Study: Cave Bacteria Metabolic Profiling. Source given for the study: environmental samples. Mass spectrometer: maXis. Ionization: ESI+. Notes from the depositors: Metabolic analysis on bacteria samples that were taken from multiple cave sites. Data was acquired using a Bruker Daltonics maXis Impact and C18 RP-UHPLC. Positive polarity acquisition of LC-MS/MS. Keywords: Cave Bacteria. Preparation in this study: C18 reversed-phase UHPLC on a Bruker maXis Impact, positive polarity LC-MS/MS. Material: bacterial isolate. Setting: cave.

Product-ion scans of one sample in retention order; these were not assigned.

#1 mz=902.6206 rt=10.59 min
87.0471(3);99.0787(3);115.0757(3);117.0899(7);157.1063(5);175.1333(8);181.0975(3);186.1275(3);206.1421(5);215.1407(5);216.1461(3);231.1545(3);233.1728(6);244.1652(5);273.1877(3);291.2154(3);302.2036(6);331.2106(3);331.2184(6);371.2410(3);387.2291(3);389.2502(5);447.2944(8);476.3298(4);505.3365(8);563.3752(5);564.3745(4);621.4095(7);677.4442(3);679.4575(7);680.4704(6);737.4960(4);738.4989(4);795.5386(5);900.1371(3);902.6172(100).

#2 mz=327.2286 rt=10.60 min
93.0698(8);95.1174(7);109.1031(7);113.0604(7);121.1026(8);128.9908(8);133.1094(6);137.1296(6);138.0903(7);142.1206(7);156.1695(6);157.1024(7);161.1069(7);161.1292(7);175.1102(7);190.0763(8);191.1054(7);199.1152(7);201.1623(7);209.1164(7);212.8761(8);222.0676(6);222.8607(8);232.8592(6);235.1366(7);243.8801(11);244.1925(7);249.1154(7);268.2200(6);280.1406(8);283.1992(8);284.2845(7);285.1498(7);285.2908(6);325.2155(16);327.2291(100).

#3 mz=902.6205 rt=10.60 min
88.0481(2);117.0913(8);157.1030(4);157.1206(2);175.1308(3);176.1348(3);186.1217(7);215.1450(4);233.1745(7);234.1763(2);322.2279(2);329.1935(2);371.2386(2);389.2458(5);390.2485(3);429.2859(2);447.2905(7);448.2912(4);487.3263(3);505.3283(7);506.3331(6);561.3559(3);621.4121(8);622.4161(4);679.4567(8);680.4620(3);737.4992(6);738.5047(6);795.5450(4);796.5403(4);853.5851(6);854.5862(2);900.1721(3);900.6396(2);901.0643(2);902.6184(100).

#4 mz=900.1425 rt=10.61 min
87.0448(29);115.0764(34);117.0915(40);157.1014(42);157.1212(33);166.1279(24);175.1314(73);186.1254(56);215.1397(27);233.1721(49);273.1868(24);289.1975(24);291.2183(34);313.1956(33);331.2056(24);389.2513(75);390.2653(21);447.2916(72);482.3749(21);505.3325(61);506.3407(27);545.3651(20);563.3775(75);564.3890(32);621.4116(100);622.4199(20);679.4603(56);680.4719(31);737.5043(27);738.4997(20);739.5022(20);795.5372(46);796.5411(23);853.5880(55);854.5849(29);855.5837(33).

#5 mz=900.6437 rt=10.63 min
101.0974(31);115.0737(33);117.0916(96);157.1026(37);157.1212(34);159.1374(29);175.1327(68);186.1228(84);206.1378(27);215.1469(36);233.1747(34);235.1617(22);244.1625(23);255.1546(24);291.2169(25);302.7037(21);313.1930(34);331.2058(23);389.2472(66);390.2543(22);445.2755(22);447.2934(55);448.2934(50);503.3166(27);505.3394(100);563.3759(91);564.3833(25);621.4150(69);622.4169(30);679.4515(63);680.4648(32);737.4979(48);738.5062(23);795.5397(37);796.5493(23);853.5807(53).

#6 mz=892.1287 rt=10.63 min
99.0819(24);115.0747(31);117.0900(74);137.1064(26);157.1227(25);175.1317(58);186.1233(46);215.1500(27);233.1733(40);251.1791(22);273.1895(26);313.2058(23);331.2062(22);389.2471(34);445.2764(27);447.2927(64);448.3004(28);503.3174(17);505.3336(72);506.3273(18);563.3757(39);564.3896(28);619.3941(21);621.4140(75);622.4222(19);679.4550(58);680.4642(24);719.4967(18);725.5141(100);726.5198(50);735.4968(22);737.4983(41);738.4962(27);795.5405(45);796.5411(21);853.5885(17).

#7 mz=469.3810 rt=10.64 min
105.0676(5);124.9704(6);172.9865(5);175.0344(4);186.9841(4);191.1439(5);200.0137(4);200.1121(4);205.1599(4);205.1941(5);213.0439(5);219.0624(4);221.1503(4);256.0876(4);260.9293(4);265.0748(4);276.1757(5);279.2364(4);282.9355(4);287.1716(13);288.1772(8);294.2061(4);301.1437(4);301.2888(4);310.1125(5);310.3191(5);318.9217(4);326.8437(4);335.1575(4);339.1795(4);344.2172(5);413.1198(4);427.0977(4);466.2371(4);467.5408(4);469.3846(100).

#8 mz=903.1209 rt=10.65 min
99.0807(2);115.0782(2);117.0893(6);157.1041(4);157.1211(5);175.1318(2);176.1350(2);186.1228(7);197.1137(2);215.1429(3);233.1745(3);273.1841(2);291.2138(2);293.2046(2);313.1955(3);331.2074(2);389.2495(4);445.2718(2);447.2932(8);487.3195(2);505.3325(6);506.3357(3);563.3788(7);564.3817(4);621.4185(7);622.4249(4);679.4534(7);680.4600(3);737.4987(6);738.5033(4);795.5448(6);796.5410(2);853.5781(2);854.5912(2);901.6088(5);903.1211(100).

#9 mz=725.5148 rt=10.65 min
81.0351(3);91.0406(4);95.0843(4);119.0883(4);121.0685(4);133.0681(3);147.0560(3);197.0813(3);241.0696(3);265.2496(3);267.2638(3);299.2540(6);316.2049(3);327.2365(3);343.2145(3);349.1877(3);355.1935(3);365.1333(3);427.2538(3);429.1623(3);436.2285(3);461.1948(3);461.3070(4);462.3010(3);483.2911(25);485.2939(4);492.2520(3);538.4982(3);551.3251(3);563.4612(3);619.1442(3);684.1544(3);684.4508(3);685.4259(7);686.4444(3);725.5145(100).

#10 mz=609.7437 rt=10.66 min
120.0730(6);174.0697(15);186.1195(7);273.1943(8);293.6949(7);313.1992(10);322.2065(6);331.2036(12);350.2191(7);351.2187(10);380.2410(9);389.2491(16);409.2693(11);437.7784(7);438.7864(6);447.2902(14);467.2962(6);467.8131(7);505.3333(20);506.3307(7);563.3691(10);564.3765(6);583.3969(6);590.8671(7);597.1893(9);607.3357(6);607.5286(6);607.9432(6);609.7418(100).

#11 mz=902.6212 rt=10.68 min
115.0776(2);117.0906(8);157.1022(2);157.1210(3);175.1343(4);186.1237(4);206.1383(2);215.1444(3);233.1763(4);234.1761(2);244.1650(4);255.1552(2);273.1881(2);313.1927(3);331.2089(3);387.2358(2);389.2512(5);447.2944(7);447.3549(2);503.3269(2);505.3339(9);506.3390(4);563.3777(7);619.4065(2);621.4176(8);622.4213(2);679.4561(8);680.4551(3);681.4561(2);735.4869(2);737.4967(7);795.5358(4);796.5465(2);853.5872(3);854.5956(3);902.6201(100).

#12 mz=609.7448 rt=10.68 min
117.0893(7);117.1074(8);121.1032(11);125.0993(7);157.1213(9);168.0782(7);174.0758(7);193.0173(7);209.1249(6);233.1803(8);255.1546(6);291.2439(6);322.7097(12);330.2431(7);331.2025(10);343.2233(9);351.2389(10);389.2496(23);390.2479(9);409.2617(17);410.7676(8);437.2730(6);438.2768(6);439.2144(8);447.2919(11);448.2988(8);487.3218(6);496.3339(10);503.3434(7);525.3474(9);563.3754(15);609.7452(100).

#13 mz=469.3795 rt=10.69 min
104.9711(5);117.9608(7);132.0954(4);149.0950(4);164.1024(5);175.1448(4);182.0592(5);185.0186(4);186.0123(5);190.1393(4);191.7819(4);201.0523(4);201.9976(5);211.0755(4);220.0314(4);221.0882(4);224.8934(4);225.0992(5);228.9868(5);231.0760(4);235.7374(4);287.1708(17);288.1753(6);300.0832(5);305.2070(4);307.1303(4);312.1074(4);340.1614(4);340.1907(4);371.3199(6);395.1944(4);424.3620(4);466.5284(10);467.2499(4);467.3605(11);469.3838(100).

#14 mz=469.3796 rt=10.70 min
93.0717(6);97.0835(6);104.9738(5);120.0838(6);122.0061(5);122.9785(5);169.0432(6);176.9778(6);181.0334(5);181.0602(6);183.0394(5);187.0031(5);187.0439(4);188.0102(8);189.0068(4);195.0078(4);201.0383(5);203.0641(5);225.0322(5);245.0722(5);248.2377(5);287.1733(12);288.1719(7);298.0439(5);299.1568(5);301.8617(5);331.1484(5);339.1749(7);351.2559(5);355.2571(5);438.1028(5);467.2238(5);467.2591(6);467.3707(5);467.5280(6);469.3840(100).

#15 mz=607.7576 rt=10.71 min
117.0910(65);147.9661(40);186.1276(93);233.1728(66);255.1818(44);291.2100(57);313.1986(57);322.2024(45);331.2057(49);351.2310(81);371.2414(79);380.2457(78);408.2737(47);409.2679(63);438.2902(66);447.2904(84);467.3016(40);467.8048(76);487.3352(40);488.3523(39);496.3274(64);505.3311(100);525.3607(59);545.3854(44);563.3729(55);565.5647(41);604.4028(68).

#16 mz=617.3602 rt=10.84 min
108.0861(22);109.0969(25);121.0136(22);121.0710(26);133.0865(23);134.0904(20);135.1143(20);147.0835(18);175.1369(19);182.1907(21);219.1782(74);220.1848(19);229.9233(22);233.0018(22);269.9357(19);287.9662(19);289.9386(25);291.2339(22);311.9723(25);314.1476(20);319.1723(20);329.9559(38);330.0137(19);331.9502(28);333.0285(23);338.1153(20);347.0886(19);351.9615(29);393.9697(26);411.9691(19);433.9979(23);455.9925(19);477.9896(100);540.0063(97);558.0154(93);561.2761(19).

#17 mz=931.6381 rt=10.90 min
99.0816(4);108.0860(3);115.0757(6);117.0911(13);157.1026(3);157.1221(6);175.1349(4);185.1187(3);186.1261(12);207.1434(3);233.1755(10);235.1563(3);244.1652(5);291.2188(5);302.2046(3);360.7406(3);389.2488(7);447.2917(6);505.3333(4);563.3770(8);564.3682(5);621.4147(14);622.4222(6);677.2828(3);678.4472(3);679.4528(8);680.4573(5);737.5045(6);738.5109(6);795.5384(4);854.5809(4);911.6114(6);929.6141(38);929.7484(3);931.6384(100).

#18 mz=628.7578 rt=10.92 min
117.0901(18);130.0836(9);175.1342(13);186.1243(17);232.1132(9);301.1385(9);327.2209(10);329.2703(9);331.2100(12);351.2126(22);380.7457(15);389.2486(17);390.2599(15);409.2704(18);410.2738(10);438.2820(14);447.2924(14);467.2972(15);474.3020(14);505.3403(11);516.3529(10);554.8729(13);563.3708(17);564.3820(12);565.3806(10);574.9205(9);621.4225(11);625.3890(10);626.0533(10);626.2970(10);628.7570(100).

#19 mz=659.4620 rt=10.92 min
86.1079(5);119.9532(3);135.1120(2);175.1078(3);184.0574(3);197.0562(3);213.1135(2);215.1234(2);247.2085(5);267.1923(3);277.2106(3);321.2402(4);325.2250(3);343.2222(3);351.1629(3);353.2681(2);354.9726(2);361.1221(3);365.2245(3);377.2035(3);387.1999(4);401.2476(3);419.2556(5);420.2580(5);437.2754(3);453.1707(3);481.1970(2);491.2888(2);492.2804(3);493.2670(3);493.3111(2);517.4168(4);562.9539(2);594.5111(5);622.0213(4);659.4625(100).

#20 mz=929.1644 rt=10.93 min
100.0893(34);115.0758(35);117.0920(81);157.1015(29);157.1237(49);175.1339(100);175.1633(25);177.1204(30);186.1253(61);206.1422(53);215.1434(80);233.1743(40);234.1729(27);243.1530(26);244.1628(24);255.1533(31);273.1791(38);331.2041(24);389.2504(50);429.2764(28);447.2964(52);448.2952(32);505.3350(37);561.3569(20);563.3728(71);564.3839(34);621.4180(37);622.4246(40);677.4350(29);679.4511(48);680.4653(25);737.5013(73);738.4983(25);795.5427(41);796.5439(34);853.5817(40).

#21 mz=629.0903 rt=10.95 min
97.0679(9);117.0882(7);157.1030(6);175.1321(11);213.1107(5);215.1497(5);273.1911(9);313.1980(11);322.1960(5);351.7320(8);371.2381(5);380.2449(7);380.7452(13);389.2487(12);390.2479(6);409.2647(23);409.7763(8);438.2852(13);447.2916(14);448.3067(7);467.3091(8);487.3215(5);496.3192(7);503.3215(5);505.3289(14);545.3688(5);563.3808(7);564.3826(5);621.4151(9);622.4223(8);626.1082(5);629.0898(100).

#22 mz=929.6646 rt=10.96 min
99.0807(39);115.0746(30);117.0902(96);157.1038(43);166.1275(27);175.1326(95);186.1231(100);206.1365(37);215.1431(48);215.1622(53);233.1728(51);235.1581(28);244.1655(46);273.1840(30);295.1856(25);302.7140(29);371.2369(30);389.2519(43);447.2931(65);505.3350(88);506.3433(29);561.3588(24);563.3774(85);564.3745(26);621.4163(83);677.4407(35);679.4570(77);680.4635(70);737.5019(94);738.5002(32);795.5419(87);796.5431(30);853.5803(56);854.5892(50);911.6339(44);912.6288(26).

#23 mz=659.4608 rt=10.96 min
117.9587(10);133.0842(10);135.1189(12);150.1333(10);166.1203(10);233.1840(10);261.1189(11);264.1082(14);268.0216(11);321.1942(11);321.3011(14);327.2321(11);328.2216(10);330.3714(12);333.2136(10);338.0788(13);345.2134(10);349.1656(13);350.7534(10);353.2609(10);358.1932(10);369.1745(12);378.3008(12);394.9142(15);400.0938(13);406.1841(12);459.8385(12);551.3139(11);551.3466(13);628.0943(12);636.6969(10);640.5748(10);641.4756(11);657.3250(10);657.5074(16);659.4625(100).

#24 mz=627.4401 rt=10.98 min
93.0735(28);117.0908(49);157.1135(36);186.1244(28);191.0175(27);233.1755(29);273.1764(43);313.1993(58);331.2113(31);342.2213(40);351.2213(60);351.7306(34);371.2361(46);380.2481(58);389.2508(100);409.2646(63);429.2845(40);438.2873(54);438.7917(35);447.2923(100);457.9989(28);467.3075(72);467.8144(60);478.0093(30);496.3170(35);497.3301(32);505.3305(50);563.3748(55);564.3820(30);579.9503(39);613.4376(28);621.4200(49);622.4046(34);624.0350(66);624.3751(52);625.0374(28).

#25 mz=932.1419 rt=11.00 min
99.0784(3);115.0765(3);157.1058(2);175.1327(7);177.1178(3);186.1256(2);206.1394(2);233.1743(2);244.1637(3);273.1854(2);302.2053(3);313.1966(4);331.2108(5);389.2530(4);447.2939(6);503.3150(2);505.3334(4);506.3318(2);563.3741(7);564.3789(2);619.3964(2);621.4144(6);622.4166(3);679.4586(7);735.4834(2);737.5032(5);738.5016(2);795.5957(2);796.5391(2);853.5842(4);911.6265(4);912.6233(2);929.1462(2);929.6160(6);930.6211(5);932.1439(100).

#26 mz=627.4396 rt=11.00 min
117.0910(66);157.1049(56);175.1330(47);206.1377(51);227.1078(36);233.1763(37);311.2949(35);313.1953(35);314.1994(35);331.2111(42);342.2181(37);351.2224(42);371.2389(35);380.7475(53);381.0934(36);389.2507(77);409.2704(44);409.7719(40);438.7878(75);447.2940(100);448.2949(42);458.2986(33);467.3063(63);487.3198(41);496.3397(37);505.3331(74);554.3596(76);554.8604(44);563.3755(38);582.8860(41);583.8900(39);612.4017(39);621.4114(71);622.4146(32);624.0305(65);625.0383(50).

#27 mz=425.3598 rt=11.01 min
118.9777(11);124.9963(9);130.9770(11);130.9988(13);147.0117(16);156.9848(9);157.0092(9);158.9933(27);160.0008(9);160.9890(22);167.0362(13);170.9920(23);173.0126(18);174.9944(11);175.0265(9);179.9866(9);181.0509(15);183.0513(9);185.0123(13);187.0042(9);189.0043(17);191.0049(9);199.0028(14);199.0263(12);202.0204(10);227.0539(11);237.1160(11);245.0288(9);271.1107(12);283.1028(11);285.9628(10);295.1172(11);340.1849(9);341.1944(14);341.2513(12);425.3604(100).

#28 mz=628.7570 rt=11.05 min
108.0881(4);117.0935(6);161.0787(4);175.1305(6);186.1208(9);215.1475(4);249.0603(4);313.1970(6);327.1528(4);327.2312(6);331.2089(12);351.2266(5);371.2350(4);380.7473(4);389.2507(11);389.2872(5);390.2549(7);408.2577(5);409.7649(6);429.2855(4);438.2852(11);447.2903(17);467.3015(6);467.8093(5);496.3258(8);505.3375(12);506.3485(6);525.3477(4);554.3689(5);563.3745(10);564.3633(6);604.4125(4);621.4218(14);628.7563(100).

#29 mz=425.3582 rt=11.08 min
77.0084(16);116.9806(20);131.0034(16);132.9965(29);145.0178(22);156.9916(22);160.9894(27);165.0255(17);167.0155(21);167.0348(39);169.0511(18);170.9960(31);171.9991(23);172.9910(24);174.9947(35);176.0032(18);176.9846(38);177.9868(25);181.0266(23);181.0554(23);185.0075(27);187.0262(21);189.0081(26);190.9978(26);195.0694(26);199.0008(34);199.0282(22);200.9978(22);203.0247(27);213.0427(18);255.0830(16);271.0859(16);337.1622(16);341.1962(38);359.2077(19);425.3575(100).

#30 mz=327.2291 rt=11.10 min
100.0754(5);115.9640(36);117.9596(15);117.9847(6);128.9639(5);153.1686(6);172.0338(5);185.8797(6);192.8716(17);194.8703(5);195.8694(6);204.8610(6);210.8818(14);212.8829(7);215.8891(18);216.8891(6);217.8841(11);220.8652(14);228.8968(9);230.8689(10);232.8622(7);233.9010(30);234.9015(6);235.8961(8);238.8775(17);240.8741(7);242.1933(6);243.8859(7);251.9077(5);253.9040(7);261.8940(10);263.8850(12);268.0249(5);325.1768(6);325.2129(19);327.2289(100).

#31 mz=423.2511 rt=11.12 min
116.9716(36);126.9718(33);131.0028(42);132.9971(44);145.0152(42);153.0173(54);157.0199(33);158.9617(30);158.9967(74);160.9890(45);163.0045(42);163.0272(37);168.0418(32);169.0015(31);170.9958(67);171.0341(37);172.0262(31);172.9888(38);174.9937(100);176.9901(30);184.0495(35);184.9859(70);185.0111(87);187.0241(41);189.0030(71);198.9981(54);199.0276(80);201.0230(49);203.0197(84);205.0204(33);247.0462(31);269.1064(57);273.1025(43);285.1132(33);321.1432(38);421.2361(82).

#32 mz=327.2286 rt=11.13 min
98.9611(7);115.9645(20);116.9720(5);117.9611(12);118.9670(9);152.9818(5);158.9928(9);174.9915(10);175.8665(6);192.8706(8);194.8684(8);203.8931(7);210.8809(14);212.8730(6);214.8846(8);215.8900(20);217.8842(8);220.8657(17);222.8698(9);228.8922(7);230.8722(10);233.8990(22);235.8974(13);238.8813(6);243.8850(20);244.9017(8);245.8788(8);246.8886(6);251.9139(13);261.8950(9);262.9028(8);264.9457(7);279.8948(5);325.1735(9);325.2166(7);327.2292(100).

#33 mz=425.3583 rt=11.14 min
109.1032(8);117.9675(9);141.9944(9);145.0159(10);148.9836(9);155.0375(7);160.9916(8);167.1493(8);169.0060(8);170.9968(12);172.9942(13);173.0128(13);174.9919(11);176.9834(7);177.0030(10);179.0121(7);181.0000(7);181.0512(10);184.9868(13);185.0132(13);186.0125(7);186.9828(10);187.0062(18);189.0064(18);190.0081(8);191.0045(6);199.0017(8);203.0217(7);215.0420(6);235.1033(6);264.7160(7);285.0797(6);343.1869(8);359.2098(8);377.2234(8);425.3592(100).

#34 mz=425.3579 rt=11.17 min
95.0865(11);105.0677(10);115.9689(14);118.9720(12);119.0884(10);155.0198(12);156.9792(12);157.0155(13);160.9907(21);167.0388(24);169.0133(23);169.0248(12);169.0301(10);170.9939(20);173.0094(24);174.9939(27);175.9942(10);176.9879(11);178.9988(11);184.9864(14);185.0113(18);186.9789(17);189.0044(39);190.9982(15);195.0650(21);199.0245(11);203.0077(15);211.0411(11);218.0401(14);237.1105(13);285.1501(11);291.1290(10);337.1650(11);342.2038(11);344.1905(12);425.3583(100).

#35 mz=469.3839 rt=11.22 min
126.9806(6);140.0665(5);140.9855(7);158.9992(6);166.9822(6);171.0314(5);176.9910(5);181.0015(6);187.0064(5);189.0090(5);190.9929(5);202.0261(5);207.0578(5);208.1088(5);211.0324(5);219.0626(5);224.0983(5);225.0904(6);230.2460(5);231.2152(5);243.0664(9);255.0836(5);256.0591(6);256.0882(5);259.0843(6);285.1064(5);291.9129(6);337.1441(8);339.1806(14);341.1779(5);361.1902(6);422.2634(6);466.5291(6);467.3180(6);467.5318(9);469.3864(100).

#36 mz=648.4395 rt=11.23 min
117.0913(12);154.0529(9);186.1173(9);232.1168(11);313.1941(13);342.7254(12);351.2242(9);389.2620(13);400.2570(9);408.2667(11);410.2927(10);438.2811(12);446.2789(13);447.2922(18);457.7992(9);466.2889(9);467.3045(9);487.3210(12);488.3176(9);496.3305(19);496.8275(11);497.3343(10);505.3319(15);524.3625(10);525.8521(8);554.3715(14);561.3531(10);563.3771(16);583.8997(10);621.4097(10);622.0117(13);645.1910(9);645.4816(24);646.4841(10);646.5001(9);648.4377(100).

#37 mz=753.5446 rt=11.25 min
81.0727(3);91.0425(4);111.1201(3);127.0410(4);159.1195(3);165.1711(4);188.9654(3);190.9681(4);202.0569(4);205.1031(4);206.1206(4);209.1222(4);247.2068(3);251.1022(3);291.2305(3);292.9903(4);299.2573(7);311.9074(4);364.1617(6);378.9970(4);396.1080(3);396.2267(4);483.2910(15);483.3666(4);484.3009(4);489.3159(4);498.3348(3);511.3230(16);512.3502(5);588.4877(3);621.4663(4);720.5153(4);734.9824(3);750.3555(4);751.5145(4);753.5454(100).

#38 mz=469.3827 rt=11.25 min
130.1562(5);131.0102(6);141.9927(11);142.9964(6);158.9739(5);173.0075(6);176.9851(6);186.0069(7);189.0006(5);191.0061(6);202.0288(6);209.0360(6);209.0640(8);223.1324(7);230.0499(9);239.0639(5);239.1066(5);255.0962(6);261.8871(6);272.0293(6);285.2171(6);290.7863(5);299.2635(6);311.9952(6);313.7567(6);337.1682(7);339.1795(6);343.2260(6);348.1152(5);358.1104(6);361.2128(6);369.2432(5);414.8225(5);432.8062(6);466.5362(12);469.3831(100).

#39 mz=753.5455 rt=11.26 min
97.0248(3);111.1180(3);116.0795(3);117.0882(4);125.1350(3);133.0892(3);136.0611(3);141.1366(3);151.1458(3);159.0820(4);163.0602(3);171.1666(3);197.0786(3);242.0726(4);247.2055(3);300.2686(3);311.0256(3);328.1893(3);344.2358(3);345.1954(5);350.7200(4);363.1535(3);447.2957(3);473.4629(3);483.2952(15);483.3712(4);484.2916(5);485.2852(4);511.3224(8);512.3385(5);549.4567(3);583.8919(3);710.3875(3);711.3893(3);712.3782(4);753.5452(100).

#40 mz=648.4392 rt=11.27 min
77.0381(6);97.0327(6);117.0898(6);175.1355(7);186.1237(10);197.1121(5);313.1975(13);322.2004(5);331.2147(6);333.1992(7);351.2219(10);371.2452(6);380.2426(11);380.7462(8);389.2468(13);409.2613(8);409.7641(6);438.2858(8);438.7933(7);447.2931(18);466.8012(7);467.3084(7);468.3173(5);496.3157(6);505.3307(20);519.8797(5);563.3763(6);564.3639(6);574.8922(5);583.4196(7);621.4159(7);622.0384(6);622.4281(6);645.4816(6);648.4391(100).
